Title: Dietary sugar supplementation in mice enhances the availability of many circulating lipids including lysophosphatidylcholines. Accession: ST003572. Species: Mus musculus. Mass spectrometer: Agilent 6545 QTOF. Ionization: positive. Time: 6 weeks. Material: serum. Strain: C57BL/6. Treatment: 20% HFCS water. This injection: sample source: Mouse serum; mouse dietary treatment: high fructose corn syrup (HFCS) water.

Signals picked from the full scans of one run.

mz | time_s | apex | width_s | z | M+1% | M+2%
384.3 | 93 | 1.1e3 | 7 | - | - | -
483.8 | 93 | 9.7e2 | 5 | - | - | -
904.6 | 93 | 8.7e2 | 5 | 1 | 55 | -
461.8 | 93 | 8.4e2 | 6 | - | - | -
527.8 | 93 | 6.5e2 | 7 | - | - | -
452.8 | 93 | 5.3e2 | 3 | - | - | -
356.2 | 93 | 5.0e2 | 5 | - | - | -
323.2 | 93 | 4.8e2 | 8 | - | - | -
585.4 | 93 | 4.0e2 | 5 | - | - | -
351.9 | 93 | 3.5e2 | 3 | - | - | -
386.3 | 93 | 3.5e2 | 5 | - | - | -
417.8 | 94 | 6.8e2 | 4 | - | - | -
386.7 | 94 | 6.3e2 | 5 | - | - | -
312.2 | 94 | 5.0e2 | 3 | - | - | -
302.2 | 94 | 4.2e2 | 6 | - | - | -
370.2 | 94 | 3.5e2 | 4 | - | - | -
654.8 | 94 | 3.3e2 | 4 | - | - | -
156.1 | 94 | 2.4e3 | 5 | - | - | -
816.5 | 94 | 2.1e3 | 5 | 1 | 45 | -
439.3 | 94 | 1.6e3 | 5 | 1 | 24 | -
483.3 | 94 | 1.6e3 | 5 | 1 | 36 | -
860.5 | 94 | 1.5e3 | 5 | 1 | 44 | -
417.3 | 94 | 1.3e3 | 5 | - | - | -
202.2 | 94 | 8.2e2 | 7 | - | - | -
395.3 | 94 | 7.7e2 | 5 | - | - | -
439.8 | 94 | 7.4e2 | 5 | - | - | -
430.8 | 94 | 7.3e2 | 3 | - | - | -
181.1 | 94 | 6.1e2 | 9 | - | - | -
576.9 | 94 | 4.8e2 | 3 | - | - | -
221.1 | 94 | 3.6e2 | 5 | - | - | -
434.8 | 94 | 3.5e2 | 3 | - | - | -
387.2 | 94 | 3.4e2 | 3 | - | - | -
660.8 | 94 | 3.4e2 | 5 | - | - | -
408.8 | 95 | 9.4e2 | 4 | - | - | -
576.4 | 95 | 7.1e2 | 6 | - | - | -
250.2 | 95 | 5.5e2 | 4 | - | - | -
151.1 | 95 | 4.7e2 | 5 | - | - | -
241.1 | 95 | 3.5e2 | 5 | - | - | -
167.2 | 95 | 7.9e2 | 10 | - | - | -
616.8 | 95 | 6.4e2 | 18 | - | - | -
323.2 | 95 | 4.3e2 | 2 | - | - | -
630.4 | 95 | 3.9e2 | 4 | - | - | -
206.2 | 95 | 3.5e2 | 5 | - | - | -
216.1 | 96 | 1.2e3 | 7 | - | - | -
238.1 | 96 | 6.5e2 | 8 | - | - | -
287.1 | 96 | 6.3e2 | 6 | - | - | -
670.4 | 96 | 5.4e2 | 5 | - | - | -
179.1 | 96 | 4.5e2 | 7 | - | - | -
223.1 | 96 | 3.5e2 | 5 | - | - | -
309.2 | 96 | 8.4e2 | 2 | - | - | -
243.2 | 96 | 6.2e2 | 6 | - | - | -
204.2 | 96 | 5.6e2 | 4 | - | - | -
320.2 | 96 | 5.5e2 | 6 | - | - | -
340.2 | 96 | 4.3e2 | 8 | - | - | -
204.2 | 96 | 3.9e2 | 3 | - | - | -
295.2 | 96 | 3.8e2 | 4 | - | - | -
329.2 | 96 | 3.6e2 | 6 | - | - | -
367.2 | 96 | 3.6e2 | 3 | - | - | -
273.2 | 97 | 2.6e3 | 7 | 1 | 16 | -
508.3 | 97 | 1.5e3 | 7 | 1 | 32 | -
197.1 | 97 | 9.4e2 | 6 | - | - | -
237.1 | 97 | 8.1e2 | 5 | - | - | -
264.2 | 97 | 5.9e2 | 9 | - | - | -
488.3 | 97 | 4.0e2 | 5 | - | - | -
255.2 | 97 | 4.0e2 | 6 | - | - | -
263.2 | 97 | 3.4e2 | 3 | - | - | -
552.3 | 97 | 2.5e3 | 6 | 1 | 26 | -
253.2 | 97 | 4.1e2 | 3 | - | - | -
193.1 | 97 | 3.6e2 | 3 | - | - | -
339.2 | 97 | 3.3e2 | 3 | - | - | -
296.2 | 98 | 1.2e3 | 7 | - | - | -
570.3 | 98 | 4.8e2 | 7 | - | - | -
269.2 | 98 | 4.0e2 | 11 | - | - | -
239.2 | 98 | 3.6e2 | 4 | - | - | -
257.1 | 98 | 1.2e3 | 8 | - | - | -
464.3 | 98 | 9.6e2 | 6 | 1 | 29 | -
251.1 | 98 | 9.1e2 | 7 | - | - | -
181.2 | 98 | 7.6e2 | 4 | - | - | -
263.2 | 98 | 5.7e2 | 7 | - | - | -
420.3 | 99 | 4.2e2 | 7 | - | - | -
225.2 | 99 | 3.3e2 | 6 | - | - | -
278.2 | 99 | 1.3e3 | 5 | - | - | -
211.1 | 99 | 1.3e3 | 9 | 1 | 22 | -
345.2 | 99 | 6.8e2 | 8 | - | - | -
323.2 | 99 | 5.3e2 | 2 | - | - | -
216.2 | 99 | 4.7e2 | 3 | - | - | -
237.2 | 99 | 3.8e2 | 6 | - | - | -
309.2 | 100 | 2.3e3 | 4 | - | - | -
192.1 | 100 | 9.2e2 | 9 | - | - | -
251.2 | 100 | 7.8e2 | 7 | - | - | -
814.8 | 100 | 3.8e2 | 11 | - | - | -
265.1 | 100 | 4.7e2 | 8 | - | - | -
165.1 | 100 | 3.8e2 | 6 | - | - | -
159.1 | 101 | 1.0e3 | 6 | - | - | -
226.2 | 102 | 1.2e3 | 3 | - | - | -
181.2 | 102 | 5.7e2 | 3 | - | - | -
792.8 | 102 | 5.1e2 | 64 | - | - | -
220.1 | 102 | 8.1e2 | 5 | - | - | -
222.1 | 102 | 5.6e2 | 8 | - | - | -
278.2 | 103 | 1.5e3 | 4 | 1 | 26 | -
446.0 | 103 | 7.3e2 | 13 | - | - | -
668.0 | 103 | 7.1e2 | 8 | - | - | -
231.1 | 103 | 5.0e2 | 14 | - | - | -
334.3 | 103 | 1.4e3 | 6 | 1 | 19 | -
418.9 | 103 | 1.1e3 | 23 | - | - | -
181.2 | 103 | 5.5e2 | 5 | - | - | -
445.6 | 104 | 8.6e2 | 13 | - | - | -
157.1 | 104 | 4.9e2 | 2 | - | - | -
468.2 | 104 | 3.9e2 | 6 | - | - | -
378.3 | 104 | 3.7e2 | 3 | - | - | -
198.2 | 104 | 9.5e2 | 7 | - | - | -
668.5 | 104 | 6.7e2 | 10 | - | - | -
403.2 | 104 | 6.6e2 | 12 | - | - | -
266.2 | 105 | 7.5e2 | 7 | - | - | -
214.2 | 105 | 4.4e2 | 7 | - | - | -
207.1 | 105 | 4.3e2 | 6 | - | - | -
246.2 | 105 | 3.7e2 | 4 | - | - | -
230.2 | 105 | 1.4e3 | 7 | - | - | -
208.2 | 105 | 3.6e2 | 5 | - | - | -
251.2 | 105 | 3.4e2 | 5 | - | - | -
179.1 | 106 | 5.3e2 | 14 | - | - | -
230.2 | 106 | 4.8e2 | 6 | - | - | -
225.1 | 106 | 1.3e3 | 7 | - | - | -
244.2 | 106 | 4.6e2 | 6 | - | - | -
449.2 | 107 | 1.6e3 | 7 | 1 | 28 | -
184.2 | 107 | 7.5e2 | 5 | - | - | -
473.1 | 107 | 6.0e2 | 7 | - | - | -
315.2 | 107 | 5.8e2 | 6 | - | - | -
293.2 | 107 | 5.3e2 | 7 | - | - | -
393.1 | 107 | 4.4e2 | 4 | - | - | -
280.3 | 108 | 5.6e2 | 13 | - | - | -
1320.7 | 108 | 4.6e2 | 13 | - | - | -
466.2 | 108 | 1.5e3 | 7 | 1 | 28 | -
538.3 | 108 | 5.6e2 | 8 | - | - | -
390.3 | 109 | 6.5e2 | 6 | - | - | -
227.2 | 109 | 5.6e2 | 11 | - | - | -
316.3 | 109 | 3.5e2 | 3 | - | - | -
255.1 | 109 | 4.3e2 | 5 | - | - | -
1496.6 | 109 | 3.3e2 | 6 | - | - | -
209.2 | 110 | 7.8e2 | 10 | - | - | -
583.9 | 110 | 2.1e3 | 7 | - | - | -
452.2 | 110 | 6.7e2 | 10 | - | - | -
278.2 | 110 | 6.3e2 | 7 | - | - | -
667.9 | 110 | 4.6e2 | 3 | - | - | -
389.6 | 111 | 5.8e2 | 8 | - | - | -
250.2 | 111 | 5.4e2 | 8 | - | - | -
221.2 | 111 | 5.0e2 | 8 | - | - | -
209.2 | 111 | 3.4e2 | 4 | - | - | -
274.2 | 111 | 1.1e3 | 5 | - | - | -
175.1 | 111 | 6.0e2 | 6 | - | - | -
257.2 | 111 | 5.9e2 | 5 | - | - | -
161.1 | 112 | 4.6e2 | 12 | - | - | -
193.1 | 113 | 8.8e2 | 15 | - | - | -
175.1 | 113 | 6.7e2 | 4 | - | - | -
197.2 | 113 | 5.2e2 | 8 | - | - | -
228.2 | 113 | 1.9e3 | 9 | - | - | -
279.2 | 113 | 4.3e2 | 20 | - | - | -
713.4 | 114 | 2.0e3 | 5 | 1 | 40 | -
239.2 | 114 | 1.1e3 | 5 | - | - | -
261.1 | 114 | 9.3e2 | 4 | - | - | -
200.2 | 114 | 7.9e2 | 4 | - | - | -
166.1 | 114 | 5.9e2 | 4 | - | - | -
357.2 | 114 | 5.5e2 | 5 | - | - | -
244.2 | 114 | 4.6e2 | 5 | - | - | -
351.2 | 114 | 1.2e3 | 7 | - | - | -
512.3 | 114 | 4.6e2 | 4 | - | - | -
368.3 | 115 | 1.5e3 | 7 | 1 | 27 | -
398.3 | 115 | 9.6e2 | 8 | - | - | -
373.2 | 115 | 8.9e2 | 6 | - | - | -
211.2 | 115 | 8.3e2 | 10 | - | - | -
425.3 | 115 | 1.2e3 | 7 | - | - | -
660.4 | 115 | 4.0e2 | 2 | - | - | -
667.4 | 116 | 1.1e3 | 9 | - | - | -
163.1 | 116 | 1.3e3 | 6 | - | - | -
246.2 | 116 | 1.0e3 | 7 | - | - | -
689.9 | 116 | 5.4e2 | 10 | - | - | -
667.9 | 116 | 4.3e2 | 2 | - | - | -
209.2 | 116 | 3.5e2 | 4 | - | - | -
233.1 | 117 | 4.5e2 | 7 | - | - | -
219.1 | 117 | 4.2e2 | 10 | - | - | -
622.4 | 117 | 8.2e2 | 6 | - | - | -
189.1 | 117 | 6.8e2 | 9 | - | - | -
173.1 | 117 | 3.4e2 | 3 | - | - | -
265.1 | 118 | 2.6e3 | 8 | 1 | 20 | -
645.4 | 118 | 1.7e3 | 9 | 1 | 33 | -
505.3 | 118 | 1.8e3 | 6 | 1 | 32 | -
508.2 | 118 | 1.1e3 | 7 | - | - | -
250.1 | 118 | 1.0e3 | 8 | - | - | -
533.3 | 118 | 6.0e2 | 7 | - | - | -
157.1 | 118 | 4.8e2 | 9 | - | - | -
623.4 | 119 | 2.4e3 | 10 | 1 | 34 | -
796.3 | 119 | 2.3e3 | 7 | 1 | 30 | -
446.3 | 119 | 1.5e3 | 7 | - | - | -
645.9 | 119 | 1.2e3 | 11 | - | - | -
219.2 | 119 | 9.7e2 | 7 | - | - | -
223.2 | 119 | 5.6e2 | 6 | - | - | -
1078.8 | 119 | 5.3e2 | 180 | - | - | -
225.1 | 119 | 4.8e2 | 14 | - | - | -
231.1 | 119 | 4.5e2 | 7 | - | - | -
601.9 | 119 | 2.1e3 | 12 | 1 | 17 | -
623.9 | 119 | 1.6e3 | 11 | - | - | -
1096.7 | 119 | 1.0e3 | 11 | - | - | -
185.1 | 119 | 9.2e2 | 8 | - | - | -
667.9 | 119 | 8.4e2 | 9 | - | - | -
548.8 | 119 | 7.6e2 | 9 | - | - | -
1141.7 | 119 | 4.6e2 | 9 | - | - | -
327.2 | 119 | 4.4e2 | 7 | - | - | -
371.2 | 120 | 6.9e2 | 8 | - | - | -
445.2 | 120 | 6.5e2 | 9 | - | - | -
177.1 | 120 | 3.8e2 | 6 | - | - | -
428.1 | 120 | 3.7e2 | 6 | - | - | -
511.2 | 120 | 3.3e2 | 3 | - | - | -
171.1 | 120 | 3.3e2 | 5 | - | - | -
811.3 | 120 | 2.2e3 | 7 | 1 | 56 | -
203.1 | 120 | 1.2e3 | 8 | - | - | -
689.4 | 120 | 6.2e2 | 14 | - | - | -
418.2 | 120 | 5.4e2 | 12 | - | - | -
158.2 | 120 | 4.9e2 | 4 | - | - | -
570.9 | 120 | 3.8e2 | 8 | - | - | -
1052.6 | 121 | 2.0e3 | 10 | - | - | -
159.1 | 121 | 1.1e3 | 8 | - | - | -
1140.7 | 121 | 5.9e2 | 11 | - | - | -
201.1 | 121 | 3.2e2 | 3 | - | - | -
456.3 | 121 | 8.3e2 | 8 | - | - | -
588.4 | 121 | 4.2e2 | 4 | - | - | -
427.1 | 122 | 1.4e3 | 9 | - | - | -
1097.7 | 122 | 7.6e2 | 10 | - | - | -
233.1 | 122 | 5.4e2 | 2 | - | - | -
580.9 | 122 | 4.9e2 | 8 | - | - | -
1053.6 | 122 | 1.2e3 | 10 | 1 | 37 | -
580.4 | 122 | 1.2e3 | 12 | - | - | -
446.3 | 123 | 1.5e3 | 3 | - | - | -
482.8 | 123 | 1.2e3 | 11 | - | - | -
526.8 | 123 | 7.0e2 | 10 | - | - | -
279.1 | 123 | 4.9e2 | 6 | - | - | -
426.3 | 123 | 1.9e3 | 4 | 1 | 26 | -
309.1 | 123 | 8.3e2 | 7 | - | - | -
616.8 | 123 | 4.9e2 | 56 | - | - | -
527.3 | 123 | 4.6e2 | 7 | - | - | -
177.1 | 123 | 3.7e2 | 11 | - | - | -
483.4 | 124 | 4.1e2 | 7 | - | - | -
1010.6 | 124 | 6.1e2 | 11 | - | - | -
514.8 | 124 | 5.8e2 | 10 | - | - | -
409.3 | 124 | 5.6e2 | 7 | - | - | -
448.3 | 125 | 1.2e3 | 9 | - | - | -
504.8 | 125 | 9.3e2 | 11 | - | - | -
483.3 | 125 | 7.8e2 | 12 | - | - | -
460.8 | 125 | 1.5e3 | 10 | - | - | -
439.3 | 125 | 8.9e2 | 9 | - | - | -
303.2 | 125 | 4.2e2 | 5 | - | - | -
438.8 | 126 | 1.7e3 | 11 | - | - | -
922.6 | 126 | 1.4e3 | 11 | 1 | 25 | -
386.3 | 126 | 6.1e2 | 6 | - | - | -
668.0 | 126 | 5.0e2 | 28 | - | - | -
527.3 | 126 | 4.2e2 | 4 | - | - | -
253.2 | 127 | 6.5e2 | 9 | - | - | -
282.2 | 127 | 3.2e2 | 5 | - | - | -
417.3 | 127 | 7.4e2 | 11 | - | - | -
431.3 | 127 | 4.4e2 | 2 | - | - | -
258.2 | 127 | 3.9e2 | 5 | - | - | -
237.2 | 127 | 3.3e2 | 5 | - | - | -
267.2 | 128 | 4.7e2 | 5 | - | - | -
572.4 | 128 | 4.1e2 | 10 | - | - | -
470.3 | 128 | 1.5e3 | 10 | - | - | -
275.3 | 128 | 6.8e2 | 7 | - | - | -
835.5 | 128 | 5.1e2 | 9 | - | - | -
416.8 | 129 | 1.5e3 | 9 | - | - | -
247.2 | 129 | 6.5e2 | 5 | - | - | -
357.2 | 129 | 6.4e2 | 7 | - | - | -
394.7 | 129 | 3.6e2 | 7 | - | - | -
444.3 | 129 | 3.3e2 | 6 | - | - | -
157.1 | 130 | 3.6e2 | 5 | - | - | -
401.2 | 130 | 4.6e2 | 8 | - | - | -
772.5 | 130 | 4.2e2 | 9 | - | - | -
588.8 | 130 | 3.5e2 | 7 | - | - | -
425.8 | 131 | 1.5e3 | 10 | - | - | -
748.8 | 131 | 1.2e3 | 36 | - | - | -
749.4 | 131 | 3.5e2 | 6 | - | - | -
1144.7 | 131 | 5.1e2 | 76 | - | - | -
728.4 | 132 | 4.2e2 | 10 | - | - | -
385.2 | 132 | 4.1e2 | 5 | - | - | -
403.8 | 132 | 3.8e2 | 2 | - | - | -
237.2 | 132 | 5.5e2 | 9 | - | - | -
440.3 | 132 | 3.9e2 | 10 | - | - | -
285.3 | 132 | 3.7e2 | 4 | - | - | -
946.8 | 133 | 8.4e2 | 88 | - | - | -
514.4 | 133 | 7.4e2 | 10 | - | - | -
747.5 | 133 | 5.4e2 | 9 | - | - | -
440.9 | 133 | 4.8e2 | 57 | - | - | -
968.8 | 133 | 5.0e2 | 85 | - | - | -
250.1 | 133 | 3.6e2 | 3 | - | - | -
848.5 | 133 | 3.6e2 | 12 | - | - | -
403.3 | 134 | 6.2e2 | 8 | - | - | -
255.2 | 134 | 5.1e2 | 9 | - | - | -
242.9 | 134 | 3.5e2 | 23 | - | - | -
658.4 | 134 | 2.0e3 | 8 | 1 | 23 | -
269.2 | 134 | 1.0e3 | 4 | - | - | -
683.4 | 134 | 5.3e2 | 11 | - | - | -
230.2 | 134 | 4.3e2 | 6 | - | - | -
317.2 | 135 | 5.4e2 | 5 | - | - | -
484.3 | 135 | 1.7e3 | 4 | - | - | -
559.4 | 135 | 9.5e2 | 8 | - | - | -
502.3 | 135 | 7.9e2 | 8 | 1 | 45 | -
244.3 | 136 | 1.6e3 | 7 | 1 | 22 | -
639.4 | 136 | 6.6e2 | 9 | - | - | -
760.5 | 136 | 3.8e2 | 5 | - | - | -
558.4 | 137 | 2.5e3 | 9 | - | - | -
484.3 | 137 | 1.8e3 | 2 | 1 | 23 | -
516.3 | 137 | 3.4e2 | 4 | - | - | -
269.2 | 137 | 8.6e2 | 2 | - | - | -
595.4 | 137 | 7.6e2 | 9 | 1 | 47 | -
630.4 | 137 | 5.1e2 | 8 | - | - | -
389.3 | 137 | 4.1e2 | 3 | - | - | -
551.3 | 138 | 8.5e2 | 8 | - | - | -
240.2 | 138 | 1.9e3 | 6 | 1 | 18 | -
445.6 | 138 | 5.0e2 | 30 | - | - | -
704.9 | 139 | 5.0e2 | 141 | - | - | -
415.2 | 139 | 1.2e3 | 7 | - | - | -
499.3 | 139 | 7.8e2 | 7 | - | - | -
1320.7 | 139 | 4.9e2 | 64 | - | - | -
726.0 | 140 | 4.0e2 | 7 | - | - | -
588.8 | 140 | 3.6e2 | 3 | - | - | -
498.8 | 140 | 1.7e3 | 6 | 1 | 30 | -
171.1 | 140 | 4.7e2 | 6 | - | - | -
272.3 | 141 | 2.3e3 | 3 | - | - | -
267.2 | 141 | 1.0e3 | 8 | - | - | -
725.5 | 141 | 6.3e2 | 16 | - | - | -
996.6 | 141 | 5.0e2 | 7 | - | - | -
668.5 | 142 | 3.5e2 | 13 | - | - | -
412.9 | 142 | 3.4e2 | 7 | - | - | -
484.0 | 142 | 9.5e2 | 7 | - | - | -
725.0 | 142 | 6.9e2 | 17 | - | - | -
225.2 | 142 | 4.7e2 | 2 | - | - | -
285.2 | 142 | 3.9e2 | 4 | - | - | -
251.2 | 142 | 3.6e2 | 6 | - | - | -
302.2 | 143 | 1.1e3 | 7 | - | - | -
288.3 | 143 | 3.5e2 | 8 | - | - | -
483.6 | 143 | 9.1e2 | 7 | - | - | -
507.3 | 143 | 8.3e2 | 7 | - | - | -
214.3 | 143 | 4.9e2 | 6 | - | - | -
748.8 | 144 | 1.2e3 | 61 | - | - | -
254.3 | 144 | 1.2e3 | 7 | - | - | -
463.3 | 144 | 5.2e2 | 4 | - | - | -
419.2 | 144 | 3.7e2 | 4 | - | - | -
481.3 | 144 | 1.1e3 | 7 | - | - | -
716.4 | 144 | 3.4e2 | 13 | - | - | -
436.3 | 145 | 1.6e3 | 7 | 1 | 29 | -
268.1 | 145 | 6.0e2 | 8 | - | - | -
425.1 | 145 | 3.4e2 | 3 | - | - | -
446.0 | 146 | 4.1e2 | 16 | - | - | -
256.3 | 146 | 5.4e2 | 9 | - | - | -
390.9 | 146 | 5.2e2 | 14 | - | - | -
392.2 | 147 | 5.6e2 | 7 | - | - | -
321.3 | 147 | 3.7e2 | 7 | - | - | -
463.2 | 147 | 7.7e2 | 9 | - | - | -
550.3 | 147 | 3.4e2 | 5 | - | - | -
396.9 | 148 | 1.7e3 | 107 | - | - | -
528.9 | 148 | 8.1e2 | 83 | - | - | -
572.4 | 148 | 6.4e2 | 11 | - | - | -
410.2 | 148 | 5.7e2 | 8 | - | - | -
476.3 | 148 | 3.9e2 | 5 | - | - | -
313.2 | 148 | 1.5e3 | 9 | 1 | 19 | -
617.5 | 148 | 7.9e2 | 9 | - | - | -
370.2 | 148 | 6.3e2 | 5 | - | - | -
335.2 | 148 | 4.3e2 | 11 | - | - | -
431.2 | 149 | 1.3e3 | 7 | 1 | 21 | -
331.1 | 149 | 9.9e2 | 7 | - | - | -
582.3 | 149 | 3.3e2 | 5 | - | - | -
320.3 | 149 | 1.6e3 | 8 | - | - | -
542.4 | 149 | 1.2e3 | 9 | - | - | -
357.2 | 149 | 5.8e2 | 3 | - | - | -
1474.7 | 149 | 4.1e2 | 87 | - | - | -
291.2 | 149 | 3.8e2 | 5 | - | - | -
444.3 | 149 | 3.5e2 | 7 | - | - | -
441.4 | 149 | 3.3e2 | 7 | - | - | -
388.2 | 150 | 2.0e3 | 8 | 1 | 19 | -
616.5 | 150 | 1.7e3 | 11 | - | - | -
395.1 | 150 | 4.5e2 | 6 | - | - | -
379.2 | 151 | 1.8e3 | 7 | 1 | 28 | -
458.3 | 151 | 4.4e2 | 6 | - | - | -
470.3 | 151 | 4.4e2 | 6 | - | - | -
394.8 | 151 | 4.6e2 | 8 | - | - | -
543.4 | 151 | 3.8e2 | 6 | - | - | -
393.8 | 152 | 9.1e2 | 10 | - | - | -
238.1 | 152 | 8.2e2 | 8 | - | - | -
786.5 | 152 | 5.9e2 | 7 | - | - | -
457.3 | 152 | 5.6e2 | 8 | - | - | -
357.3 | 152 | 7.6e2 | 4 | - | - | -
668.0 | 152 | 3.4e2 | 8 | - | - | -
269.2 | 153 | 6.6e2 | 8 | - | - | -
1298.7 | 153 | 6.0e2 | 124 | - | - | -
456.3 | 153 | 1.8e3 | 8 | - | - | -
369.2 | 153 | 1.3e3 | 8 | - | - | -
726.8 | 153 | 1.3e3 | 131 | - | - | -
386.2 | 153 | 5.6e2 | 7 | - | - | -
394.3 | 154 | 5.0e2 | 7 | - | - | -
760.5 | 154 | 4.0e2 | 17 | - | - | -
235.1 | 154 | 3.5e2 | 7 | - | - | -
297.2 | 154 | 1.2e3 | 15 | - | - | -
279.2 | 154 | 5.0e2 | 24 | - | - | -
